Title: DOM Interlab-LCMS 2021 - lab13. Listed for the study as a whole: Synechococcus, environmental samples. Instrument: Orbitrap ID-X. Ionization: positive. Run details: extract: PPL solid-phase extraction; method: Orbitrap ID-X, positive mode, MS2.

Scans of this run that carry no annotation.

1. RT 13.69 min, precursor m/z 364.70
71.16 : 8 | 73.10 : 29 | 85.19 : 6 | 89.15 : 63 | 117.17 : 8 | 130.22 : 6 | 133.22 : 14 | 151.25 : 100 | 173.54 : 10 | 319.60 : 7

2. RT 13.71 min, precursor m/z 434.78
89.15 : 35 | 97.20 : 7 | 133.22 : 22 | 203.33 : 7 | 215.34 : 16 | 229.37 : 100 | 230.38 : 11 | 239.39 : 34 | 245.38 : 8 | 259.41 : 21

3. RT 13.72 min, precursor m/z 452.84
89.15 : 45 | 130.22 : 4 | 133.22 : 39 | 134.22 : 2 | 151.25 : 4 | 177.29 : 7 | 195.32 : 4 | 239.39 : 100 | 240.39 : 9 | 435.80 : 2

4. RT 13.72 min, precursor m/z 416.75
95.18 : 23 | 109.21 : 16 | 113.17 : 19 | 173.54 : 23 | 307.57 : 44 | 317.56 : 41 | 335.59 : 100 | 349.62 : 18 | 353.62 : 72 | 367.65 : 34

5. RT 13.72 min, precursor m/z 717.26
87.13 : 8 | 89.15 : 100 | 133.22 : 86 | 177.29 : 30 | 221.36 : 6 | 283.46 : 5 | 503.81 : 72 | 504.81 : 22 | 639.83 : 5 | 717.27 : 57

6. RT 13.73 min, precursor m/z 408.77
89.15 : 43 | 107.18 : 4 | 130.22 : 5 | 133.22 : 28 | 151.25 : 5 | 177.29 : 6 | 195.32 : 100 | 196.32 : 7

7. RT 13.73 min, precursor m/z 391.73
71.16 : 4 | 89.15 : 81 | 107.18 : 6 | 133.22 : 43 | 149.17 : 7 | 151.25 : 11 | 173.54 : 5 | 177.29 : 7 | 195.32 : 100 | 196.32 : 7

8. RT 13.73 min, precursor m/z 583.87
89.15 : 64 | 130.22 : 6 | 133.22 : 65 | 177.29 : 22 | 221.36 : 5 | 283.46 : 5 | 327.53 : 5 | 371.60 : 100 | 568.01 : 4 | 583.87 : 52

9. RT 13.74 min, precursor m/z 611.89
109.21 : 4 | 503.74 : 12 | 504.75 : 5 | 535.80 : 11 | 536.81 : 4 | 567.86 : 87 | 568.86 : 38 | 579.83 : 7 | 593.86 : 8 | 611.89 : 100

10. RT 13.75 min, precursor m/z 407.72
89.15 : 41 | 107.18 : 4 | 130.22 : 4 | 133.22 : 28 | 151.25 : 5 | 177.29 : 5 | 195.32 : 100

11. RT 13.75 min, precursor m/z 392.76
87.13 : 28 | 89.15 : 100 | 90.15 : 21 | 133.22 : 39 | 134.22 : 14 | 151.25 : 23 | 173.54 : 39 | 195.32 : 78 | 196.32 : 41 | 361.63 : 27

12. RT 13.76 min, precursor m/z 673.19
87.13 : 8 | 89.15 : 100 | 130.22 : 8 | 133.22 : 93 | 134.22 : 7 | 177.29 : 26 | 221.36 : 6 | 459.74 : 80 | 460.74 : 18 | 673.19 : 43

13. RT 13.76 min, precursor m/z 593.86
173.54 : 27 | 309.63 : 23 | 310.62 : 100 | 327.66 : 31 | 533.78 : 12 | 534.79 : 9 | 593.86 : 65 | 593.95 : 13 | 593.99 : 19 | 594.19 : 45

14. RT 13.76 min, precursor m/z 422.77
69.14 : 7 | 71.16 : 12 | 87.13 : 100 | 89.15 : 26 | 95.18 : 9 | 109.21 : 13 | 133.22 : 18 | 195.32 : 50 | 422.71 : 14 | 422.80 : 6

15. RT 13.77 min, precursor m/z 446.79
121.22 : 25 | 139.25 : 40 | 163.31 : 22 | 203.33 : 44 | 217.36 : 100 | 231.39 : 30 | 245.42 : 34 | 259.45 : 69 | 273.48 : 42 | 415.72 : 51

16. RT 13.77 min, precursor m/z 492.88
99.14 : 14 | 163.24 : 14 | 173.54 : 27 | 201.31 : 28 | 243.40 : 16 | 257.43 : 100 | 258.43 : 14 | 331.54 : 14 | 492.82 : 22 | 492.86 : 15

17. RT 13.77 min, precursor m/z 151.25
74.64 : 7 | 78.08 : 10 | 87.09 : 19 | 89.15 : 100 | 89.60 : 10 | 98.61 : 20 | 110.17 : 11 | 114.08 : 16 | 151.26 : 24 | 151.27 : 37

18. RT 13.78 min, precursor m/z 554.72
114.19 : 23 | 223.28 : 65 | 225.27 : 21 | 285.29 : 33 | 299.36 : 37 | 355.42 : 100 | 356.42 : 38 | 371.47 : 70 | 372.47 : 39 | 555.10 : 15

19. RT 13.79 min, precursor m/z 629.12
87.13 : 6 | 89.15 : 85 | 130.22 : 8 | 133.22 : 90 | 177.29 : 27 | 221.36 : 7 | 327.53 : 5 | 415.67 : 100 | 416.67 : 19 | 629.12 : 49

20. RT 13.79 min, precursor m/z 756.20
84.02 : 2 | 109.21 : 2 | 173.54 : 14 | 281.41 : 9 | 497.80 : 14 | 498.80 : 3 | 499.71 : 7 | 518.19 : 2 | 535.13 : 2 | 756.21 : 100

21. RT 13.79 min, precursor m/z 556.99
89.15 : 95 | 133.22 : 91 | 177.29 : 25 | 356.42 : 11 | 357.42 : 23 | 358.42 : 15 | 371.60 : 100 | 372.60 : 23 | 373.47 : 11 | 556.99 : 22

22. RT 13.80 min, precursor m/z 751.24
173.54 : 36 | 181.30 : 12 | 191.30 : 15 | 227.35 : 22 | 313.58 : 100 | 314.59 : 28 | 315.49 : 38 | 539.93 : 21 | 553.96 : 66 | 554.96 : 18

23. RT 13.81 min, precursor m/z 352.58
89.15 : 8 | 173.54 : 11 | 173.55 : 4 | 195.32 : 4 | 292.50 : 38 | 293.50 : 5 | 310.52 : 9 | 338.55 : 60 | 339.55 : 14 | 352.58 : 100

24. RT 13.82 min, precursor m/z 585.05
89.15 : 100 | 90.15 : 16 | 133.22 : 85 | 134.22 : 22 | 155.22 : 11 | 177.29 : 23 | 211.34 : 10 | 371.60 : 61 | 372.60 : 67 | 373.60 : 16

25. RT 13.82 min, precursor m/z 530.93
97.20 : 34 | 173.54 : 37 | 195.33 : 37 | 203.33 : 57 | 285.49 : 100 | 291.52 : 41 | 299.55 : 50 | 313.58 : 36 | 455.77 : 31 | 497.88 : 46

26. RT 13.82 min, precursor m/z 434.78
69.14 : 15 | 89.15 : 57 | 111.19 : 20 | 133.22 : 43 | 201.31 : 85 | 215.34 : 100 | 231.35 : 68 | 239.39 : 70 | 245.38 : 26 | 263.41 : 20

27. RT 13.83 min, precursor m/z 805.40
89.15 : 16 | 133.22 : 16 | 173.54 : 18 | 173.55 : 100 | 177.29 : 13 | 208.88 : 10 | 221.38 : 11 | 523.87 : 12 | 591.95 : 14 | 805.29 : 16

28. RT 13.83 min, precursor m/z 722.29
146.85 : 10 | 146.86 : 5 | 146.86 : 6 | 173.54 : 10 | 397.67 : 67 | 398.68 : 14 | 722.13 : 7 | 722.23 : 8 | 722.30 : 100 | 722.36 : 7

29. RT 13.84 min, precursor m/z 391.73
71.16 : 13 | 85.19 : 10 | 89.15 : 88 | 130.22 : 11 | 133.22 : 39 | 151.25 : 14 | 157.28 : 47 | 177.29 : 8 | 195.32 : 100 | 196.32 : 9

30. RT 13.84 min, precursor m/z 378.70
71.16 : 6 | 87.13 : 100 | 89.15 : 14 | 95.18 : 5 | 133.22 : 5 | 151.25 : 12 | 173.54 : 9 | 195.32 : 7 | 347.60 : 10 | 347.64 : 12

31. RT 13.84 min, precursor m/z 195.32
89.15 : 100 | 107.18 : 6 | 114.08 : 7 | 133.22 : 25 | 136.18 : 7 | 146.85 : 7 | 154.28 : 13 | 173.55 : 9 | 195.32 : 11 | 195.33 : 6

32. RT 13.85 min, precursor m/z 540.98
89.15 : 70 | 130.22 : 8 | 133.22 : 71 | 134.22 : 5 | 177.29 : 20 | 239.39 : 4 | 283.46 : 5 | 327.53 : 100 | 328.53 : 20 | 540.98 : 16

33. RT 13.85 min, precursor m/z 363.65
89.15 : 61 | 133.22 : 13 | 151.25 : 100 | 163.27 : 4 | 173.55 : 6 | 191.33 : 4 | 303.57 : 17 | 331.59 : 80 | 332.60 : 18 | 363.65 : 9

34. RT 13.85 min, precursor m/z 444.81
81.15 : 35 | 95.18 : 40 | 109.21 : 35 | 134.20 : 36 | 215.38 : 34 | 345.62 : 59 | 349.66 : 71 | 363.65 : 45 | 377.68 : 50 | 395.71 : 100

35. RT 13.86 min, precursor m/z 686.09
173.54 : 5 | 313.58 : 2 | 429.60 : 5 | 497.80 : 17 | 498.81 : 4 | 598.91 : 3 | 599.91 : 2 | 686.00 : 2 | 686.01 : 2 | 686.09 : 100

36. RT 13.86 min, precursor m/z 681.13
173.55 : 42 | 245.38 : 47 | 246.39 : 22 | 313.58 : 96 | 314.59 : 100 | 483.85 : 25 | 484.85 : 88 | 485.86 : 21 | 648.07 : 17 | 665.12 : 18

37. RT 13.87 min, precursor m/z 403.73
105.14 : 8 | 147.24 : 13 | 148.22 : 100 | 149.23 : 8 | 165.27 : 44 | 173.54 : 5 | 281.57 : 26 | 282.56 : 11 | 403.66 : 6 | 403.73 : 24

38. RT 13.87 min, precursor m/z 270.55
57.13 : 8 | 90.17 : 4 | 102.19 : 5 | 158.35 : 9 | 173.54 : 12 | 201.95 : 4 | 229.46 : 4 | 230.48 : 10 | 270.55 : 100 | 270.58 : 53

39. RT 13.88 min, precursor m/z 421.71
83.17 : 12 | 89.15 : 29 | 95.18 : 9 | 109.21 : 15 | 133.22 : 21 | 173.54 : 50 | 195.32 : 36 | 239.39 : 11 | 365.57 : 12 | 421.71 : 100

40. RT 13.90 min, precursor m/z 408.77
89.15 : 44 | 107.18 : 4 | 130.22 : 4 | 133.22 : 27 | 151.25 : 6 | 177.29 : 5 | 195.32 : 100 | 196.32 : 7 | 391.73 : 3

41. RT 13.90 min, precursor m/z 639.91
173.54 : 7 | 465.69 : 9 | 480.73 : 8 | 521.77 : 6 | 565.81 : 72 | 566.81 : 27 | 580.84 : 21 | 581.85 : 7 | 607.86 : 11 | 639.92 : 100

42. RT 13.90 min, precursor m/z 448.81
113.17 : 5 | 135.25 : 8 | 153.28 : 6 | 157.24 : 6 | 229.37 : 9 | 231.39 : 6 | 243.40 : 12 | 257.43 : 100 | 258.43 : 13 | 287.47 : 20

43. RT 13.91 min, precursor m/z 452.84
89.15 : 51 | 130.22 : 6 | 133.22 : 43 | 151.25 : 5 | 173.54 : 3 | 177.29 : 8 | 195.32 : 4 | 239.39 : 100 | 240.39 : 9 | 435.80 : 6

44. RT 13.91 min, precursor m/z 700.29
83.17 : 8 | 85.19 : 19 | 97.20 : 16 | 105.11 : 100 | 111.23 : 7 | 173.54 : 9 | 357.64 : 6 | 429.73 : 22 | 430.74 : 8 | 700.29 : 33

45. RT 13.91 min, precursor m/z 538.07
281.57 : 33 | 282.56 : 100 | 283.56 : 21 | 299.60 : 28 | 300.61 : 8 | 537.91 : 9 | 538.07 : 26

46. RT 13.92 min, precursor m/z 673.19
89.15 : 100 | 130.22 : 10 | 133.22 : 83 | 173.55 : 12 | 177.29 : 24 | 459.74 : 41 | 460.74 : 12 | 656.15 : 25 | 657.15 : 11 | 673.19 : 55

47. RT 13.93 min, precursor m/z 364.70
71.16 : 13 | 85.19 : 10 | 89.15 : 60 | 103.18 : 4 | 130.22 : 7 | 133.22 : 12 | 151.25 : 100 | 152.25 : 5 | 271.53 : 4 | 347.66 : 3

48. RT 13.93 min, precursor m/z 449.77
71.16 : 3 | 81.15 : 3 | 109.21 : 5 | 141.27 : 9 | 173.54 : 7 | 241.46 : 22 | 243.40 : 11 | 244.40 : 13 | 449.77 : 100 | 449.80 : 4

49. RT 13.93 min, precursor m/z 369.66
86.15 : 3 | 146.85 : 2 | 173.54 : 3 | 308.60 : 2 | 324.65 : 3 | 369.61 : 2 | 369.64 : 2 | 369.66 : 100 | 369.75 : 3 | 369.80 : 18

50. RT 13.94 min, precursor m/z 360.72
69.14 : 3 | 81.15 : 4 | 95.18 : 3 | 139.72 : 3 | 173.54 : 13 | 173.55 : 7 | 301.18 : 3 | 333.61 : 5 | 360.72 : 100 | 360.75 : 3

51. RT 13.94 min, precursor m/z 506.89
85.15 : 19 | 95.18 : 40 | 109.21 : 25 | 113.17 : 23 | 121.22 : 20 | 123.24 : 17 | 173.54 : 100 | 215.34 : 48 | 506.85 : 48 | 506.89 : 34

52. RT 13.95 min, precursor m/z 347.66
69.14 : 14 | 71.16 : 88 | 85.19 : 53 | 89.15 : 100 | 103.18 : 12 | 113.17 : 8 | 130.22 : 13 | 133.22 : 11 | 151.25 : 83 | 173.54 : 19

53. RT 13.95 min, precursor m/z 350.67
71.16 : 8 | 85.19 : 9 | 89.15 : 71 | 103.18 : 13 | 133.22 : 13 | 151.25 : 100 | 152.25 : 7 | 165.28 : 5 | 173.54 : 13 | 333.63 : 8

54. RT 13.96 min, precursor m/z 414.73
84.13 : 21 | 98.16 : 15 | 116.19 : 48 | 144.21 : 100 | 158.24 : 24 | 173.54 : 25 | 176.27 : 80 | 308.60 : 21 | 347.64 : 10 | 414.74 : 30

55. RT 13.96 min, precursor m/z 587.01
95.18 : 35 | 109.21 : 30 | 133.22 : 24 | 155.22 : 46 | 173.55 : 100 | 211.34 : 62 | 277.49 : 28 | 283.54 : 33 | 309.55 : 39 | 310.55 : 34

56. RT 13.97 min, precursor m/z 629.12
89.15 : 100 | 130.22 : 11 | 133.22 : 94 | 173.55 : 13 | 177.29 : 30 | 415.67 : 68 | 416.67 : 13 | 612.08 : 40 | 613.08 : 15 | 629.12 : 70

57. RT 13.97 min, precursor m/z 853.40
173.54 : 20 | 183.32 : 11 | 251.49 : 8 | 279.51 : 18 | 313.58 : 57 | 314.59 : 22 | 353.62 : 28 | 354.62 : 11 | 592.09 : 88 | 593.09 : 100

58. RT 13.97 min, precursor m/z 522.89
95.18 : 2 | 173.54 : 2 | 173.55 : 12 | 187.28 : 8 | 210.32 : 3 | 481.73 : 17 | 482.73 : 4 | 522.90 : 100 | 522.94 : 3 | 523.12 : 11

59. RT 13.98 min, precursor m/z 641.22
95.18 : 2 | 173.54 : 7 | 255.48 : 3 | 283.54 : 100 | 284.55 : 17 | 311.60 : 3 | 641.22 : 49

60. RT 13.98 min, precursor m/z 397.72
81.15 : 11 | 95.18 : 10 | 121.22 : 12 | 135.25 : 10 | 149.17 : 32 | 319.62 : 12 | 329.61 : 13 | 347.64 : 100 | 348.64 : 23 | 379.70 : 10
